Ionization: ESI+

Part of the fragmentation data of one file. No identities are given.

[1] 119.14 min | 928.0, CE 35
#peak_mz,intensity
690.7,4778
753.7,6870
758.8,4722
780.8,7036
850.4,4910
853.8,10000
856.6,7144
860.6,5620
912.8,8101
915.5,5542

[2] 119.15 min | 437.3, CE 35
#peak_mz,intensity
303.2,10000

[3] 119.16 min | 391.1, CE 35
#peak_mz,intensity
329.3,2910
330.9,2593
346.4,4973
347.5,5029
348.9,3796
362.8,2561
372.3,4924
373.1,4460
382.1,2612
390.8,10000

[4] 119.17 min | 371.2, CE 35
#peak_mz,intensity
327.2,4543
329.9,2883
331.7,2588
342.9,3335
347.8,5957
352.7,6289
353.4,10000
355.2,8975
359.1,4182
370.8,7432

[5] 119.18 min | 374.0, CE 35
#peak_mz,intensity
187.0,5527
302.0,3281
329.0,4126
330.1,5835
332.1,3281
332.9,4316
350.7,10000
355.1,8184
356.0,8081
373.8,6255

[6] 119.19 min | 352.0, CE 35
#peak_mz,intensity
261.9,906
279.7,961
282.1,10000
310.1,797
311.2,1708
328.9,1615
333.2,3823
334.1,3860
337.2,820
339.9,1406

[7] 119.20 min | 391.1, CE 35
#peak_mz,intensity
285.7,3015
317.0,3174
319.1,6299
332.3,3623
334.3,3098
335.1,3447
367.7,3396
372.4,8257
373.2,10000
390.8,3921

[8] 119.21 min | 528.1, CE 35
#peak_mz,intensity
229.7,775
259.9,1049
324.2,645
333.9,1984
362.0,632
384.0,1203
393.9,10000
468.1,8589
509.5,853
510.2,890

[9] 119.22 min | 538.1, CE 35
#peak_mz,intensity
281.1,2419
282.2,2966
283.0,1074
298.8,4197
299.8,3496
300.8,1462
416.1,529
519.2,716
519.9,10000
521.0,3872

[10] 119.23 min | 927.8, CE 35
#peak_mz,intensity
646.6,2590
661.8,3167
716.1,5317
762.1,10000
774.4,4468
800.1,6284
813.1,4194
856.6,3506
910.3,5728
912.7,9697

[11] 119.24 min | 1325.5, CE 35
#peak_mz,intensity
1095.9,6846
1208.1,3762
1209.8,4116
1235.9,7964
1239.4,3887
1240.7,4548
1241.6,4219
1259.6,10000
1305.8,6562
1307.5,6968

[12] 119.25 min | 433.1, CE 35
#peak_mz,intensity
288.5,1089
319.0,1130
321.0,8081
323.0,7954
363.1,1653
389.2,2238
407.0,2338
414.3,2515
415.3,10000
432.9,1376

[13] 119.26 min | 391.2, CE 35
#peak_mz,intensity
319.3,4368
321.0,2502
333.1,4868
335.0,7437
347.0,3142
362.9,3193
367.7,3958
373.0,10000
381.9,3499
382.8,2793

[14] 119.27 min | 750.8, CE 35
#peak_mz,intensity
353.3,2151
467.3,2462
468.4,2253
475.3,3391
485.4,3132
565.5,3440
622.1,2290
661.5,3452
665.6,10000
733.1,4106

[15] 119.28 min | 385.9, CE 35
#peak_mz,intensity
249.2,2336
265.1,2006
311.3,3372
325.3,2145
327.1,2510
329.1,3101
357.2,2218
367.1,9009
367.9,6558
386.0,10000

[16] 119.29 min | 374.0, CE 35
#peak_mz,intensity
187.1,5054
299.7,3453
313.9,6809
329.4,5596
330.4,3809
332.9,4202
337.5,3331
350.7,9264
355.3,7486
356.2,10000

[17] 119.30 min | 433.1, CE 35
#peak_mz,intensity
321.0,3396
323.0,2145
361.3,598
365.8,503
371.9,601
377.1,674
390.3,513
414.6,2239
415.3,10000
417.3,527

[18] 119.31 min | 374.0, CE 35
#peak_mz,intensity
187.0,2952
315.7,1836
330.1,1721
331.2,2487
332.4,3269
350.2,1840
350.9,3164
355.4,10000
356.2,5850
373.7,9409

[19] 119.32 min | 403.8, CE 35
#peak_mz,intensity
285.2,4175
327.3,2781
343.0,5420
359.1,2705
361.4,4126
362.4,5029
379.8,4719
385.1,10000
385.9,5610
404.0,5098

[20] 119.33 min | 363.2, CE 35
#peak_mz,intensity
247.0,2710
286.0,4436
319.0,4438
319.9,2793
320.9,2145
322.0,4182
339.8,10000
345.1,5718
357.5,3782
362.9,6431

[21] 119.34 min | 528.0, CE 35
#peak_mz,intensity
259.8,843
324.0,917
334.1,924
361.9,781
384.1,801
393.4,740
394.1,4048
468.1,10000
509.2,1206
510.0,1171

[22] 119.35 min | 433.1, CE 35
#peak_mz,intensity
208.9,616
210.9,1167
314.4,754
320.5,886
321.1,4648
322.8,4294
372.2,650
377.3,1125
415.2,10000
422.8,574

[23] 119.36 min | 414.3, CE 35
#peak_mz,intensity
301.2,3320
327.1,5337
345.0,10000
357.6,3647
370.2,4363
373.0,3936
375.6,3809
391.1,3252
396.4,5996
397.1,9561

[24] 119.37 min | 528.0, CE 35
#peak_mz,intensity
259.9,1281
334.0,2035
361.6,864
384.0,873
393.4,1368
394.1,7441
467.5,1575
468.1,10000
509.2,947
510.2,1501

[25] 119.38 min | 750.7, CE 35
#peak_mz,intensity
353.1,1929
467.3,2720
468.3,2389
475.4,6260
485.4,5205
565.6,6191
622.2,2330
661.5,4280
665.6,10000
732.9,3794

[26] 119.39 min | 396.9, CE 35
#peak_mz,intensity
119.0,10000
263.3,3147
278.1,3733
320.6,2729
321.9,7646
339.3,3350
339.9,7759
373.4,3054
378.2,5498
379.4,5791

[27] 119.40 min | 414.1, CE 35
#peak_mz,intensity
279.2,5215
301.1,10000
340.0,4609
370.7,4968
372.8,5015
391.1,4104
395.5,6060
396.4,7490
397.2,5249
413.7,4990

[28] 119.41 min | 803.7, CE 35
#peak_mz,intensity
658.0,6177
665.7,5234
669.5,3918
676.0,4575
731.5,3962
760.2,6108
785.0,5146
785.6,10000
788.7,8730
791.3,5542

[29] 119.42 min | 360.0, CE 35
#peak_mz,intensity
234.0,4968
269.8,2163
284.3,4644
285.6,2693
315.1,3760
316.1,10000
331.9,3223
335.8,3147
341.6,7192
360.4,3965

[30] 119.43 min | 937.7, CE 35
#peak_mz,intensity
919.7,10000
920.7,655
922.6,370
923.9,351

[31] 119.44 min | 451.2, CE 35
#peak_mz,intensity
331.1,1809
339.1,762
377.2,1350
387.2,7803
395.3,10000
433.3,6958

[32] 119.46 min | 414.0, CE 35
#peak_mz,intensity
300.5,4163
301.3,8540
340.2,3604
350.1,4080
370.8,5142
390.8,5527
395.3,5098
396.2,10000
397.1,5005
404.5,3611

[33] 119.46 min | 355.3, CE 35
#peak_mz,intensity
267.0,2803
269.1,784
284.9,10000
311.1,510
326.9,350
332.0,749
337.1,745
339.0,606
346.0,312
354.9,870

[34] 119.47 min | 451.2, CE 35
#peak_mz,intensity
331.1,1896
339.2,598
377.3,1200
387.2,7114
395.2,10000
433.2,6655

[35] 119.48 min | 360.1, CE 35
#peak_mz,intensity
233.9,6338
244.1,4934
266.0,4290
284.2,6328
301.6,3901
316.1,5469
341.3,4731
342.2,10000
345.3,3501
348.1,5737

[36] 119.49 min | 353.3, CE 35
#peak_mz,intensity
275.0,4185
282.2,3179
283.2,3523
308.8,4773
311.9,5098
329.7,10000
335.1,9971
336.1,2332
347.9,2534
352.9,2705

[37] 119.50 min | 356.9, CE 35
#peak_mz,intensity
269.1,5063
285.0,5879
286.0,8447
287.1,10000
301.1,4011
332.8,3206
333.8,3337
338.2,4536
339.2,7041
356.7,3303

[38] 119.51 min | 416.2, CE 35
#peak_mz,intensity
118.9,10000
119.9,2605
126.9,1077
133.0,1350
247.0,733
277.0,1279
279.2,766
295.1,3486
296.2,1285
398.2,706

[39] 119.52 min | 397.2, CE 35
#peak_mz,intensity
119.0,10000
263.2,2316
305.4,1616
321.0,4692
322.5,1931
340.6,2610
353.6,1603
379.3,4250
387.8,1621
397.4,2832

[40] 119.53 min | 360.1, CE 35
#peak_mz,intensity
233.8,4680
244.1,6172
280.3,3245
284.3,6084
296.2,4155
316.0,8828
336.9,3503
341.5,10000
342.4,4768
360.0,7490

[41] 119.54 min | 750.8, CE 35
#peak_mz,intensity
467.3,6416
468.3,4788
475.4,10000
485.3,7261
565.3,5283
661.5,6602
665.4,8613
666.1,7051
733.4,6479
738.8,4690

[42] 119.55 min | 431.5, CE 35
#peak_mz,intensity
208.9,1159
318.8,5444
321.0,10000
341.0,1366
343.1,3257
359.8,1324
360.8,4944
387.0,1086
413.1,5996
414.1,3738

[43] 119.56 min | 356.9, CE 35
#peak_mz,intensity
269.1,3428
284.8,5630
285.9,10000
286.9,9243
296.2,2866
332.8,2322
333.9,2310
338.1,5479
339.1,3948
356.6,3433

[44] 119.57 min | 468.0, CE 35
#peak_mz,intensity
411.1,10000
412.1,625
444.9,376
449.3,620
450.1,1659
458.6,318

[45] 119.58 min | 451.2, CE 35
#peak_mz,intensity
331.2,1980
339.0,624
377.2,1335
387.2,7583
395.2,10000
433.2,6826

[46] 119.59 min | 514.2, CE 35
#peak_mz,intensity
206.0,1267
247.9,1191
260.0,693
262.1,556
274.1,1952
290.0,551
304.1,1487
333.9,3115
380.0,10000
382.1,599

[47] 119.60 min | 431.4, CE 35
#peak_mz,intensity
209.0,1455
319.0,5215
320.9,10000
341.0,1511
343.0,2676
360.7,3667
387.0,1117
413.2,7070
414.3,3083
431.1,1584

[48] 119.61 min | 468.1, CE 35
#peak_mz,intensity
311.2,534
377.9,553
400.6,693
411.1,10000
412.2,2445
449.4,2086
450.2,2563
452.7,557
458.8,933
459.5,796

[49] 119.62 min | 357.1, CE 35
#peak_mz,intensity
269.1,3296
285.2,1602
286.9,10000
301.0,2529
336.6,1415
338.2,2620
339.0,3354
340.1,1151
347.7,1231
356.9,3127

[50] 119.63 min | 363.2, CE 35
#peak_mz,intensity
286.1,3474
286.8,2927
307.3,2920
318.9,6309
321.9,4512
335.3,2729
339.9,6357
345.1,10000
357.3,6680
362.9,4333

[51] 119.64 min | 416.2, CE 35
#peak_mz,intensity
118.9,10000
120.0,1705
126.9,1015
132.9,1528
151.1,527
247.0,765
276.9,1760
279.1,707
295.1,3513
296.2,629

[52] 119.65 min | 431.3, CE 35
#peak_mz,intensity
208.9,1660
311.2,2217
318.9,5503
321.0,10000
343.1,2551
359.7,2401
360.8,5454
390.1,2067
413.2,7393
414.2,3035

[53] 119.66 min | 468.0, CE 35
#peak_mz,intensity
311.3,347
391.6,336
407.3,536
408.2,356
411.1,10000
412.1,1656
444.2,564
449.6,1415
450.3,1761
458.7,629

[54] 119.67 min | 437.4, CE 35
#peak_mz,intensity
303.1,10000
324.9,317
377.4,319
419.2,450

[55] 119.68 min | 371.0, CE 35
#peak_mz,intensity
227.1,3896
306.2,2356
315.1,4573
328.1,2598
329.0,2261
347.1,3311
352.2,9307
353.2,10000
355.1,2678
370.7,6309

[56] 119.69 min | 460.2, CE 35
#peak_mz,intensity
295.0,577
392.7,2389
393.3,732
397.3,591
415.2,10000
416.2,478
442.0,1876
443.2,540
450.8,599
459.9,1073

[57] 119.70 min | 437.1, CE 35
#peak_mz,intensity
303.2,10000

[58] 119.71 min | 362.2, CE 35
#peak_mz,intensity
288.0,4019
290.1,2971
302.0,3762
317.0,4165
317.8,10000
319.0,4387
319.9,2303
343.9,5825
345.1,3806
361.9,3354

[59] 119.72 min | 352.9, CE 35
#peak_mz,intensity
275.0,992
282.2,10000
296.3,3579
311.1,1220
312.0,1130
326.6,941
329.7,5278
334.2,4902
335.3,2744
353.2,1162

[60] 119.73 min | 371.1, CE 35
#peak_mz,intensity
227.0,2900
303.6,2152
315.1,4067
327.1,3105
328.1,2358
347.8,4209
352.6,6177
353.4,5112
355.3,4985
370.9,10000

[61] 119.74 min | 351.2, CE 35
#peak_mz,intensity
272.9,3752
275.0,6987
290.9,3047
307.1,4419
310.0,3875
327.8,6846
331.2,3765
332.3,5312
333.3,10000
348.3,2498

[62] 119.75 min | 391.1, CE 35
#peak_mz,intensity
335.2,7852
347.0,5786
349.2,5112
362.5,4785
367.5,5444
372.1,6475
373.2,7842
378.8,7300
381.6,6528
390.9,10000

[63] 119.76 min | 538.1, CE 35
#peak_mz,intensity
281.1,2959
282.1,2472
283.0,1323
298.3,1083
299.1,3718
299.9,2688
300.9,1826
416.1,532
519.9,10000
521.0,4526

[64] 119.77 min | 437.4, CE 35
#peak_mz,intensity
303.2,10000

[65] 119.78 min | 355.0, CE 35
#peak_mz,intensity
267.0,2695
269.0,823
284.9,10000
327.1,584
331.8,621
336.4,598
337.2,656
339.2,646
344.9,531
355.0,555

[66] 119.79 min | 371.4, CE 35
#peak_mz,intensity
259.1,3188
297.1,1643
300.4,2124
311.3,2500
315.1,2520
329.1,2313
329.9,2191
347.8,3577
353.2,9087
355.2,10000

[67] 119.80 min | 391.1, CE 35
#peak_mz,intensity
335.2,6631
346.1,3215
347.0,5713
350.0,4150
367.9,5044
372.4,3689
373.3,10000
376.9,3723
380.8,3682
390.8,6489

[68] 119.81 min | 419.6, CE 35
#peak_mz,intensity
126.8,6372
148.9,7930
274.3,8438
275.0,7798
293.0,9990
378.0,7129
395.7,5352
401.2,10000
402.2,4795
410.4,6709

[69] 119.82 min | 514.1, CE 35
#peak_mz,intensity
206.1,1793
248.0,1599
260.1,1025
274.1,2969
304.1,1576
334.0,4370
379.5,1396
380.2,10000
382.0,1088
438.0,877

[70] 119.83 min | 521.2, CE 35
#peak_mz,intensity
281.1,2385
298.7,4900
300.0,3374
300.8,4866
317.1,3347
465.2,1785
503.3,3870
504.4,2747
505.0,8081
521.1,10000

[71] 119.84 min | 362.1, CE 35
#peak_mz,intensity
288.0,3447
304.0,6006
317.0,4719
318.0,10000
318.8,6216
335.9,5088
338.9,4578
344.0,9160
346.3,5103
361.9,8638

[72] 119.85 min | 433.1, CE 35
#peak_mz,intensity
210.9,1050
321.0,10000
323.0,4480
344.2,682
362.8,826
372.3,738
377.3,4678
414.6,1541
415.3,3489
433.1,1156

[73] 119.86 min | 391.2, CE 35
#peak_mz,intensity
316.9,2969
335.1,7690
347.0,4841
348.3,4724
350.0,2688
362.8,4805
367.7,8872
373.2,8237
382.6,2380
390.9,10000

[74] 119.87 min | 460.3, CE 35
#peak_mz,intensity
325.7,519
348.0,908
386.0,849
389.2,428
392.6,3945
414.7,821
415.4,10000
442.1,2612
443.3,680
448.4,478

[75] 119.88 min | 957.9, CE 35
#peak_mz,intensity
779.6,1779
832.4,2424
834.0,2751
869.5,2751
893.3,10000
894.6,1753
939.3,8208
940.2,7549
941.1,6426
945.5,3174

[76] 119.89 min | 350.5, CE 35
#peak_mz,intensity
278.2,4517
279.2,4832
290.1,1388
305.7,2681
307.5,1562
309.0,2141
326.7,5234
332.1,10000
333.2,1164
344.5,1096

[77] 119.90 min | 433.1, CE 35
#peak_mz,intensity
208.8,1466
210.8,1342
320.9,10000
322.9,6318
342.0,1108
369.3,1057
377.2,5464
413.7,1175
414.5,2335
415.3,8149

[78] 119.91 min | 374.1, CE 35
#peak_mz,intensity
261.4,4060
310.0,2469
329.5,3025
330.2,3101
333.0,5684
336.4,3162
350.8,10000
355.4,9116
356.2,7515
374.0,9829

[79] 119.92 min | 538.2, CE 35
#peak_mz,intensity
256.4,1887
281.1,2522
282.2,5298
283.1,969
298.9,3359
299.9,3333
300.8,1399
520.0,10000
521.1,3584
538.0,793

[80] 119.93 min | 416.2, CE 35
#peak_mz,intensity
118.9,10000
119.8,4553
127.0,1079
132.8,1556
247.0,836
277.0,1941
295.0,3489
296.0,1917
371.1,884
398.2,1017

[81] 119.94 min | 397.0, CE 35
#peak_mz,intensity
118.9,5664
278.0,4292
320.9,4329
321.8,5747
339.9,10000
354.0,4380
355.1,3665
378.3,3911
379.1,7671
396.9,4033

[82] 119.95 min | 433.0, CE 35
#peak_mz,intensity
174.9,790
210.9,1461
320.9,10000
323.0,5811
360.1,1292
360.8,1348
377.2,8262
409.8,798
414.4,2952
415.4,9932

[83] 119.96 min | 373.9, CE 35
#peak_mz,intensity
287.9,3203
297.3,1366
299.1,1394
313.0,1582
332.0,1766
350.6,4216
353.1,1490
355.3,10000
356.1,3269
357.2,3113

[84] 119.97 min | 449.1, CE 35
#peak_mz,intensity
307.1,303
337.1,1003
393.2,10000
406.8,402
430.3,344
431.3,382
434.2,446
439.7,363

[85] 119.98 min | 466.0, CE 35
#peak_mz,intensity
179.0,1226
391.5,767
409.1,8442
423.8,899
447.2,4749
448.1,10000
449.2,832
450.3,836
456.3,1705
457.4,1527

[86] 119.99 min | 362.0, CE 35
#peak_mz,intensity
245.2,2412
304.0,2124
316.8,2905
317.7,10000
319.0,3020
320.1,3091
343.3,5322
344.2,2996
353.0,2485
361.9,2625

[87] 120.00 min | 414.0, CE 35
#peak_mz,intensity
301.2,10000
349.6,4678
357.8,3962
370.8,5044
372.7,3887
395.1,6606
396.2,8706
397.3,3528
404.6,6299
413.9,4136

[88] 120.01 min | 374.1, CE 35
#peak_mz,intensity
302.1,3584
308.1,2720
316.5,4177
318.0,5127
333.1,3284
350.7,4951
354.4,3020
355.4,10000
356.3,8008
365.0,2852

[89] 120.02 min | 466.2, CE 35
#peak_mz,intensity
405.7,743
409.3,747
410.1,1725
443.0,750
447.6,3074
448.5,1920
449.3,10000
456.3,1273
457.2,955
466.2,1465

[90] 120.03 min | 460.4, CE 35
#peak_mz,intensity
295.2,839
345.2,641
389.1,628
392.7,4097
397.2,676
400.2,728
415.2,10000
418.0,682
442.0,3245
451.0,780

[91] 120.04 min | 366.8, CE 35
#peak_mz,intensity
210.1,3557
294.1,1948
311.5,2622
321.3,5879
322.3,3909
325.0,2142
342.9,3296
343.8,2915
348.2,10000
349.4,5718

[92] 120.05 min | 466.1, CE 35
#peak_mz,intensity
346.3,1238
409.1,6226
410.2,2673
424.9,2183
442.0,1412
447.5,5996
449.1,10000
453.2,1247
457.0,1265
459.1,1376

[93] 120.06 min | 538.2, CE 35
#peak_mz,intensity
281.0,2766
282.1,3022
283.0,1316
298.8,4634
299.8,3684
300.9,1581
519.3,712
519.9,10000
521.0,4626
538.2,843

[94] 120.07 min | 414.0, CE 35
#peak_mz,intensity
301.1,10000
326.1,2786
352.1,2421
371.0,4734
372.9,4275
390.8,4014
393.9,3020
395.5,6206
396.3,7695
397.2,4932

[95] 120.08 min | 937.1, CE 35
#peak_mz,intensity
780.4,2063
819.5,2012
846.9,5615
865.5,3816
874.5,3035
918.8,2576
919.6,4375
921.0,9165
921.7,10000
923.4,4409

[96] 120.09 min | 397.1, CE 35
#peak_mz,intensity
118.9,10000
320.7,8237
353.0,3223
353.8,3523
355.2,3584
356.3,3218
374.1,3245
378.3,5044
379.2,6675
388.0,5708

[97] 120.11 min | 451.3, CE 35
#peak_mz,intensity
331.2,1974
339.1,729
377.1,1437
387.2,7388
395.1,10000
433.2,6533

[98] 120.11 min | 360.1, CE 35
#peak_mz,intensity
233.8,6255
244.1,5518
266.1,2703
284.1,8643
316.1,6777
332.0,3914
341.5,5654
342.2,10000
351.2,2664
352.1,2820

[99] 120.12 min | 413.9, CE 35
#peak_mz,intensity
301.1,9355
357.8,4062
369.9,4932
372.9,7837
386.0,4724
389.8,4297
390.8,8154
395.2,9336
396.1,10000
397.1,5688

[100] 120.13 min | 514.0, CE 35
#peak_mz,intensity
205.8,4851
248.0,3579
274.1,5400
334.1,5874
379.6,3640
380.2,10000
437.6,2172
453.2,4590
490.8,2820
495.1,2915
